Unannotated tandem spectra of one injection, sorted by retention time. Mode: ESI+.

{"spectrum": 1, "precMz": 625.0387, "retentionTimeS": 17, "x": [622.029,623.032,540.007,558.017,477.989], "rel_int": [1.000,0.169,0.110,0.042,0.041]}

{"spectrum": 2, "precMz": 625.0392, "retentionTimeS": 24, "x": [622.029,623.032,540.006,477.989,558.016], "rel_int": [1.000,0.170,0.111,0.045,0.042]}

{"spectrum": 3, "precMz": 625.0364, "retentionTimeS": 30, "x": [622.029,623.032,540.006,477.990,558.016], "rel_int": [1.000,0.173,0.118,0.045,0.039]}

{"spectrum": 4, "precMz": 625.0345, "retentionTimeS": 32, "x": [622.029,623.032,540.006,477.989,558.016], "rel_int": [1.000,0.169,0.114,0.046,0.040]}

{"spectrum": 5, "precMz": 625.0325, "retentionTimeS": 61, "x": [622.029,623.032,540.006,477.989,558.016], "rel_int": [1.000,0.176,0.115,0.048,0.043]}

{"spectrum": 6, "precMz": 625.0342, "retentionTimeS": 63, "x": [622.029,623.032,540.005,558.016,477.990], "rel_int": [1.000,0.173,0.115,0.042,0.041]}

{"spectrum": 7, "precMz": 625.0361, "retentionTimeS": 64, "x": [622.029,623.032,540.006,477.988,558.016], "rel_int": [1.000,0.168,0.116,0.044,0.040]}

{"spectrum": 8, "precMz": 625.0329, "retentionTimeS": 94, "x": [622.029,623.032,540.006,477.989,558.016], "rel_int": [1.000,0.165,0.117,0.044,0.039]}

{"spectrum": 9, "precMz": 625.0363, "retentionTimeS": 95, "x": [622.029,623.031,540.006,558.016,477.990], "rel_int": [1.000,0.174,0.119,0.043,0.038]}

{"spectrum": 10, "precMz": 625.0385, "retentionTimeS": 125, "x": [622.029,623.032,540.005,477.989,558.016], "rel_int": [1.000,0.179,0.110,0.043,0.038]}

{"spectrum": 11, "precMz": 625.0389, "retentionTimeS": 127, "x": [622.029,623.032,540.007,477.990,558.016], "rel_int": [1.000,0.176,0.119,0.051,0.045]}

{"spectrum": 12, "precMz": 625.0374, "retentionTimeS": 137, "x": [622.029,623.032,540.005,477.990,558.017], "rel_int": [1.000,0.187,0.117,0.045,0.043]}

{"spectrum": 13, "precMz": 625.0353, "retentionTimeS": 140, "x": [622.029,623.032,540.006,477.989,558.016], "rel_int": [1.000,0.172,0.112,0.040,0.038]}

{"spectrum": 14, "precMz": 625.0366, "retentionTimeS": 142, "x": [622.029,623.032,540.006,477.989,558.017], "rel_int": [1.000,0.174,0.110,0.046,0.045]}

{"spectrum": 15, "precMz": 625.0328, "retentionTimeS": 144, "x": [622.029,623.032,540.007,477.990,558.016], "rel_int": [1.000,0.176,0.120,0.049,0.047]}

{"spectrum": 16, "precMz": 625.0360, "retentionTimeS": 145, "x": [622.029,623.031,540.006,477.990,558.018], "rel_int": [1.000,0.168,0.113,0.044,0.040]}

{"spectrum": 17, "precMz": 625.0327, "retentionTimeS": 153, "x": [622.029,623.031,540.005,477.988,558.016], "rel_int": [1.000,0.174,0.116,0.045,0.039]}

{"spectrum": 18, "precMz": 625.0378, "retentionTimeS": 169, "x": [622.029,623.032,540.006,477.989,558.016], "rel_int": [1.000,0.180,0.119,0.048,0.042]}

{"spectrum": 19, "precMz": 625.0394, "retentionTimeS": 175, "x": [622.029,623.032,540.006,477.989,558.017], "rel_int": [1.000,0.178,0.121,0.047,0.045]}

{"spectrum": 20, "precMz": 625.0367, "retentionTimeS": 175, "x": [622.029,623.032,540.006,477.989,558.016], "rel_int": [1.000,0.175,0.118,0.044,0.040]}

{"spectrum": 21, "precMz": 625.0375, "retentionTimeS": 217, "x": [622.029,623.032,540.007,558.017,477.989], "rel_int": [1.000,0.174,0.103,0.043,0.042]}

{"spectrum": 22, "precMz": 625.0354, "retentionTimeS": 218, "x": [622.029,623.032,540.007,477.990,558.017], "rel_int": [1.000,0.169,0.113,0.047,0.043]}

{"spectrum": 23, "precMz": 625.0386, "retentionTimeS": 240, "x": [622.029,623.032,540.006,558.015,477.989], "rel_int": [1.000,0.167,0.109,0.045,0.043]}

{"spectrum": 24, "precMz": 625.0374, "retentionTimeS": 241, "x": [622.029,623.032,540.006,477.988,558.015], "rel_int": [1.000,0.174,0.107,0.045,0.042]}

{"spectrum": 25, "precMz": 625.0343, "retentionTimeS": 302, "x": [622.029,623.031,540.005,477.989,558.016], "rel_int": [1.000,0.172,0.112,0.045,0.043]}

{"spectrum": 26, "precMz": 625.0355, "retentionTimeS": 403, "x": [622.029,623.031,540.006,477.990,558.017], "rel_int": [1.000,0.181,0.104,0.044,0.042]}

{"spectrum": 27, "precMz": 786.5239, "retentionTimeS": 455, "x": [184.073,605.549,601.521,168.037,606.552,602.525,185.078,603.534,341.311,604.552,265.261,267.266,339.285], "rel_int": [1.000,0.377,0.159,0.114,0.112,0.088,0.073,0.066,0.044,0.039,0.038,0.037,0.037]}

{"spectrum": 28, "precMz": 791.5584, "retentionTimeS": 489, "x": [184.074,605.549,606.555,603.530,607.557,185.079,653.547,604.539,788.616,352.284,265.253,341.309,728.529,151.010], "rel_int": [1.000,0.572,0.263,0.118,0.095,0.089,0.086,0.083,0.073,0.063,0.059,0.049,0.045,0.043]}

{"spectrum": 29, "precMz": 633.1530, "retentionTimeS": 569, "x": [633.149,357.068,301.060,355.066,356.073,287.008,358.067,299.062,224.065,300.058,285.011,361.025,225.063,223.064], "rel_int": [1.000,0.105,0.104,0.085,0.081,0.065,0.064,0.061,0.044,0.041,0.037,0.036,0.032,0.030]}

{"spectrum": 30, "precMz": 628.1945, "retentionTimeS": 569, "x": [355.071,299.061,285.008,223.063,356.071,225.042,359.028,371.101,357.068,300.063,224.064,281.051,149.044,297.082], "rel_int": [1.000,0.585,0.502,0.459,0.327,0.323,0.267,0.205,0.161,0.147,0.125,0.118,0.109,0.102]}

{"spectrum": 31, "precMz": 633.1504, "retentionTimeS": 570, "x": [633.150,357.067,223.064,355.069,287.009,286.012,285.016,299.061,356.069], "rel_int": [1.000,0.127,0.117,0.089,0.060,0.058,0.055,0.055,0.053]}

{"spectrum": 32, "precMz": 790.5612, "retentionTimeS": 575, "x": [184.073,603.536,605.549,185.075,606.558,788.613,604.534,125.000,602.521,788.521], "rel_int": [1.000,0.120,0.112,0.086,0.074,0.070,0.068,0.044,0.044,0.035]}

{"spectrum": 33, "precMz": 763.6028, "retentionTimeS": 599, "x": [184.073,577.520,185.076,578.524,164.009,625.515,603.537,186.079,723.497,760.585,125.000], "rel_int": [1.000,0.167,0.129,0.057,0.051,0.048,0.047,0.042,0.036,0.031,0.030]}

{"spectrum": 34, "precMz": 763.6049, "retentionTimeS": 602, "x": [184.073,577.518,185.077,164.006,625.516,578.527,124.999,603.530], "rel_int": [1.000,0.154,0.108,0.050,0.049,0.041,0.040,0.031]}

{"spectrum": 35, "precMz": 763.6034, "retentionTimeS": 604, "x": [184.073,577.521,185.077,164.008,578.521,603.535,760.585,625.518,120.966], "rel_int": [1.000,0.145,0.125,0.082,0.061,0.039,0.035,0.034,0.033]}

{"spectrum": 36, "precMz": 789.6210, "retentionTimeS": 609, "x": [184.073,603.535,605.548,604.538,185.076,339.290,186.077,786.590,606.551], "rel_int": [1.000,0.393,0.128,0.124,0.103,0.041,0.037,0.032,0.030]}

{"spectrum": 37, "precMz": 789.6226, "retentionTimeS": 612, "x": [184.073,603.535,604.538,185.076,605.549,125.000,786.591,606.556,789.616,265.255,352.285], "rel_int": [1.000,0.416,0.149,0.117,0.117,0.057,0.044,0.041,0.040,0.039,0.039]}

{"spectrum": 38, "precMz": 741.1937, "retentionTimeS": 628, "x": [603.536,299.063,604.536,359.027,167.055,225.043,300.059,281.050,360.031,239.096,149.045,184.072,355.067,415.037], "rel_int": [1.000,0.565,0.333,0.330,0.172,0.153,0.145,0.144,0.140,0.122,0.122,0.113,0.107,0.102]}

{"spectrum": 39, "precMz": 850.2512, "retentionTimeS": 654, "x": [355.070,356.072,299.061,223.063,371.102,359.028,360.033,429.089,357.070,285.011,225.042,300.060,445.121,281.049], "rel_int": [1.000,0.478,0.361,0.318,0.303,0.301,0.225,0.217,0.215,0.194,0.186,0.159,0.150,0.123]}

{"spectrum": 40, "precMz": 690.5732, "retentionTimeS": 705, "x": [690.572,687.443,411.346,551.504,523.475,433.339,461.359,574.496,95.083,573.486], "rel_int": [1.000,0.716,0.330,0.197,0.152,0.131,0.125,0.109,0.105,0.103]}

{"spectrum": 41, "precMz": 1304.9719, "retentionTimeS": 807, "x": [701.961,703.958,702.958,1304.983,622.032,711.955,704.971,681.948], "rel_int": [1.000,0.500,0.158,0.124,0.093,0.075,0.048,0.035]}

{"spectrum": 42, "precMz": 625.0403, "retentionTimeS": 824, "x": [622.029,623.032,540.006,477.989,558.016], "rel_int": [1.000,0.174,0.109,0.044,0.039]}

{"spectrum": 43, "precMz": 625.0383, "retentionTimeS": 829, "x": [622.029,623.031,540.006,558.016,477.989], "rel_int": [1.000,0.176,0.116,0.044,0.041]}

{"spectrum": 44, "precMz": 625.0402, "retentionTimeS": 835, "x": [622.029,623.032,540.006,477.989,558.016], "rel_int": [1.000,0.171,0.108,0.043,0.039]}

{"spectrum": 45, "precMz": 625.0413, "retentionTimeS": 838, "x": [622.028,623.031,540.006,477.989,558.016], "rel_int": [1.000,0.173,0.115,0.045,0.042]}

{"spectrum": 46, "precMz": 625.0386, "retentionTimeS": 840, "x": [622.029,623.032,540.006,477.989,558.015], "rel_int": [1.000,0.167,0.117,0.046,0.040]}

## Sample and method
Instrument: maXis
Method: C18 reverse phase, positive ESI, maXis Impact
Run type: blank
Data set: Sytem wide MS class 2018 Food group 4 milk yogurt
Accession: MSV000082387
